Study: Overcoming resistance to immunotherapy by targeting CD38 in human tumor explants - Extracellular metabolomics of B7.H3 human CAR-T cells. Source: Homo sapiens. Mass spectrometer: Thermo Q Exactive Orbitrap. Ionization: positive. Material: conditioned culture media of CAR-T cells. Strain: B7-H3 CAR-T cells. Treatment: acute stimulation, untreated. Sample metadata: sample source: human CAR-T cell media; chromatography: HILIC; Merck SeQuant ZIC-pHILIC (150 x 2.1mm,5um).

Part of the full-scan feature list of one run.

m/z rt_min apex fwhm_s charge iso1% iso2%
289.041 8.85 4.5e5 15 - - -
285.047 8.87 2.4e6 18 - - -
84.044 8.87 2.1e6 11 - - -
82.053 8.87 1.6e6 15 - - -
81.045 8.87 9.9e5 8 - - -
505.049 8.87 8.4e5 18 - - -
234.097 8.87 8.4e5 26 - - -
662.061 8.87 7.9e5 14 - - -
79.228 8.87 6.4e5 13 - - -
79.229 8.87 6.2e5 17 - - -
79.006 8.87 5.1e5 11 - - -
310.113 8.88 3.0e6 13 - - -
707.076 8.88 2.3e6 17 - - -
291.160 8.88 2.3e6 16 - - -
187.070 8.88 1.8e6 13 - - -
554.057 8.88 1.8e6 9 - - -
503.051 8.88 1.8e6 19 - - -
495.063 8.88 1.6e6 16 - - -
721.055 8.88 1.4e6 17 - - -
78.067 8.88 1.2e6 13 - - -
389.056 8.88 9.1e5 17 - - -
212.102 8.88 5.2e5 8 - - -
79.007 8.88 5.1e5 17 - - -
139.098 8.90 3.9e6 11 - - -
448.051 8.90 3.3e6 18 - - -
140.082 8.90 2.5e6 11 - - -
184.074 8.90 2.1e6 10 - - -
177.044 8.90 2.0e6 18 - - -
442.060 8.90 2.0e6 17 - - -
111.068 8.90 1.9e6 15 - - -
450.048 8.90 1.8e6 18 - - -
342.044 8.90 1.7e6 18 - - -
714.065 8.90 1.5e6 17 - - -
395.047 8.90 1.3e6 18 - - -
194.081 8.90 1.1e6 10 - - -
215.066 8.90 1.1e6 9 - - -
200.041 8.90 1.1e6 7 - - -
660.064 8.90 1.1e6 16 - - -
550.063 8.90 1.1e6 10 - - -
605.064 8.90 1.0e6 16 - - -
139.050 8.90 8.8e5 11 - - -
115.050 8.90 8.4e5 13 - - -
121.063 8.90 7.7e5 8 - - -
188.128 8.90 6.1e5 16 - - -
72.056 8.90 5.6e5 9 - - -
91.736 8.90 4.8e5 16 - - -
446.159 8.92 3.8e6 13 1 24 -
156.066 8.92 1.8e6 14 - - -
156.130 8.92 1.8e6 14 - - -
163.098 8.92 1.7e6 9 - - -
125.000 8.92 1.5e6 9 - - -
107.066 8.92 1.3e6 9 - - -
220.118 8.92 1.1e6 16 - - -
389.180 8.92 8.8e5 6 - - -
343.165 8.92 7.7e5 9 - - -
216.098 8.92 6.6e5 19 - - -
236.998 8.92 5.2e5 8 - - -
166.086 8.94 3.1e6 21 - - -
156.086 8.94 2.2e6 10 - - -
93.045 8.94 1.9e6 11 - - -
445.163 8.94 1.1e6 11 - - -
179.037 8.94 8.2e5 16 - - -
181.097 8.94 6.6e5 10 - - -
123.055 8.94 5.2e5 11 - - -
104.123 8.94 4.0e5 13 - - -
112.087 8.96 2.3e6 21 - - -
258.124 8.96 1.8e6 7 - - -
184.097 8.96 1.4e6 17 - - -
138.066 8.96 1.1e6 14 - - -
117.075 8.96 9.5e5 8 - - -
204.098 8.96 9.1e5 10 - - -
263.146 8.96 8.6e5 8 - - -
230.102 8.96 4.3e5 8 - - -
202.108 8.98 2.8e6 16 - - -
196.064 8.98 2.7e6 14 - - -
132.107 8.98 2.7e6 13 - - -
196.097 8.98 2.7e6 13 - - -
87.063 8.98 2.0e6 15 - - -
280.092 8.98 1.4e6 13 - - -
336.088 8.98 1.3e6 14 - - -
132.096 8.98 1.2e6 10 - - -
190.108 8.98 1.1e6 23 - - -
255.059 8.98 1.0e6 10 - - -
111.044 8.98 1.0e6 14 - - -
266.109 8.98 8.4e5 21 - - -
362.084 8.98 6.2e5 5 - - -
98.060 8.98 5.1e5 6 - - -
203.103 8.98 5.0e5 13 - - -
319.118 9.00 5.1e5 9 - - -
320.115 9.02 2.7e6 7 - - -
500.179 9.02 2.4e6 10 1 17 -
318.079 9.02 1.1e6 10 - - -
251.112 9.02 9.7e5 8 - - -
381.087 9.02 7.2e5 7 - - -
238.119 9.02 5.3e5 23 - - -
259.091 9.02 4.3e5 11 - - -
168.113 9.04 1.9e6 16 - - -
190.119 9.04 1.2e6 9 - - -
230.096 9.04 1.0e6 16 - - -
188.092 9.04 9.0e5 19 - - -
371.134 9.04 8.2e5 10 - - -
124.040 9.04 4.7e5 10 - - -
367.066 9.04 4.1e5 7 - - -
273.108 9.06 3.5e6 11 1 16 -
296.098 9.06 3.0e6 13 - - -
372.131 9.06 3.0e6 10 1 15 -
458.168 9.06 1.3e6 9 - - -
499.182 9.06 8.6e5 7 - - -
225.087 9.06 8.4e5 13 - - -
172.097 9.06 7.1e5 16 - - -
393.061 9.06 7.0e5 6 - - -
335.034 9.06 6.3e5 9 - - -
140.071 9.06 5.9e5 6 - - -
263.074 9.06 5.4e5 11 - - -
214.108 9.06 4.3e5 7 - - -
131.082 9.06 4.2e5 10 - - -
250.093 9.06 4.0e5 7 - - -
377.086 9.07 2.7e6 10 1 17 -
174.076 9.07 2.0e6 22 - - -
184.108 9.07 1.5e6 13 - - -
237.108 9.07 1.4e6 13 - - -
197.092 9.07 7.8e5 24 - - -
230.127 9.07 7.6e5 7 - - -
376.090 9.07 7.2e5 9 - - -
215.103 9.07 5.9e5 21 - - -
369.088 9.07 5.6e5 5 - - -
497.179 9.07 4.7e5 7 - - -
142.050 9.07 4.2e5 10 - - -
148.043 9.09 1.6e6 9 - - -
275.087 9.09 1.2e6 14 - - -
188.067 9.09 1.0e6 8 - - -
293.098 9.09 6.5e5 13 - - -
409.113 9.09 5.2e5 7 - - -
389.167 9.09 4.5e5 11 - - -
759.215 9.11 2.4e6 10 1 42 -
244.079 9.11 1.7e6 8 - - -
277.103 9.11 1.6e6 9 - - -
758.218 9.11 1.4e6 9 - - -
301.151 9.11 1.1e6 8 - - -
345.057 9.11 8.4e5 9 - - -
404.157 9.11 7.1e5 9 - - -
133.105 9.11 6.8e5 11 - - -
335.013 9.11 6.3e5 11 - - -
119.045 9.11 6.2e5 7 - - -
382.151 9.11 6.0e5 14 - - -
221.063 9.11 5.8e5 8 - - -
430.109 9.11 5.4e5 7 - - -
196.107 9.11 5.3e5 9 - - -
198.076 9.11 5.2e5 8 - - -
166.053 9.11 5.2e5 7 - - -
268.103 9.11 4.2e5 6 - - -
234.077 9.13 2.8e6 9 1 22 -
145.050 9.13 2.2e6 16 - - -
284.080 9.13 1.9e6 8 - - -
85.029 9.13 1.9e6 25 - - -
406.080 9.13 1.9e6 10 - - -
127.039 9.13 1.7e6 18 - - -
306.030 9.13 1.7e6 7 - - -
163.060 9.13 1.6e6 10 - - -
495.076 9.13 1.4e6 8 - - -
155.045 9.13 1.3e6 7 - - -
173.056 9.13 1.0e6 7 - - -
166.071 9.13 9.0e5 7 - - -
383.116 9.13 8.4e5 9 - - -
170.081 9.13 8.0e5 31 - - -
208.082 9.13 7.9e5 7 - - -
219.027 9.13 7.8e5 7 - - -
201.087 9.13 7.7e5 17 - - -
571.166 9.13 7.7e5 8 - - -
97.029 9.13 6.3e5 17 - - -
494.080 9.13 6.3e5 7 - - -
469.080 9.13 6.0e5 14 - - -
323.000 9.13 5.4e5 10 - - -
315.088 9.13 4.9e5 10 - - -
951.156 9.13 4.8e5 8 - - -
258.061 9.13 4.6e5 8 - - -
409.074 9.13 4.3e5 6 - - -
211.119 9.13 4.2e5 13 - - -
222.097 9.13 4.2e5 10 - - -
302.071 9.15 2.8e6 10 - - -
114.091 9.15 2.4e6 17 - - -
323.095 9.15 2.1e6 9 - - -
148.061 9.15 1.8e6 8 - - -
166.098 9.15 1.2e6 23 - - -
579.152 9.15 1.2e6 16 - - -
368.136 9.15 9.2e5 13 - - -
367.150 9.15 8.0e5 8 - - -
301.075 9.15 7.8e5 14 - - -
175.119 9.15 7.5e5 15 - - -
200.092 9.15 6.8e5 13 - - -
482.135 9.15 6.8e5 8 - - -
487.090 9.15 6.3e5 9 - - -
555.223 9.15 5.9e5 9 - - -
184.046 9.15 5.9e5 9 - - -
165.051 9.17 7.1e5 14 - - -
345.077 9.17 4.8e5 9 - - -
250.051 9.17 4.4e5 9 - - -
346.125 9.17 4.1e5 7 - - -
302.135 9.19 1.7e6 17 - - -
912.798 9.19 9.3e5 10 - - -
